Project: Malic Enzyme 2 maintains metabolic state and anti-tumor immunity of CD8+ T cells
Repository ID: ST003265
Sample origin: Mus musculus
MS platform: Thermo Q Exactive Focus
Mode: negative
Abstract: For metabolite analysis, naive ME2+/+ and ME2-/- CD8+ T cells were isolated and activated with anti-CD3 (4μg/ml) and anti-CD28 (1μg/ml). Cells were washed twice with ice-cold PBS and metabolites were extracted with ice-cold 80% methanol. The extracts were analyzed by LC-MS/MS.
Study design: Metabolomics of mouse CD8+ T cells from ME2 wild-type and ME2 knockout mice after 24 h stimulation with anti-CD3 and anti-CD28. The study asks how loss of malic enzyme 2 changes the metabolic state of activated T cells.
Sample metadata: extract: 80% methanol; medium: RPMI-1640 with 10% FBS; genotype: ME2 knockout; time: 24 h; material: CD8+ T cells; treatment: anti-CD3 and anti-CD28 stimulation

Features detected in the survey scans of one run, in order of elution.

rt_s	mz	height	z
872	254.885	4.9e5	-
872	289.033	3.6e5	-
872	178.960	3.3e5	-
872	84.991	2.3e5	-
873	494.804	2.0e6	-
873	516.785	2.0e6	-
873	292.924	1.9e6	-
873	396.826	1.8e6	-
873	674.783	1.7e6	-
873	592.781	1.6e6	-
873	614.763	1.5e6	-
873	636.744	1.5e6	-
873	254.959	1.4e6	-
873	538.767	1.4e6	-
873	218.933	1.2e6	-
873	158.926	1.2e6	-
873	338.892	8.7e5	-
873	178.941	7.5e5	-
873	658.727	7.3e5	-
873	292.915	6.4e5	-
873	196.951	5.9e5	-
873	154.929	5.6e5	-
873	274.905	5.0e5	-
873	96.995	4.9e5	-
873	450.830	4.5e5	-
873	296.887	4.2e5	-
874	718.747	2.1e6	-
874	527.818	2.1e6	-
874	740.729	1.8e6	-
874	489.820	1.8e6	-
874	322.849	1.7e6	-
874	549.800	1.6e6	-
874	516.826	1.6e6	-
874	96.957	1.5e6	-
874	560.791	1.3e6	-
874	448.840	1.3e6	-
874	96.983	1.3e6	-
874	266.906	1.2e6	-
874	460.818	1.1e6	-
874	545.982	8.1e5	-
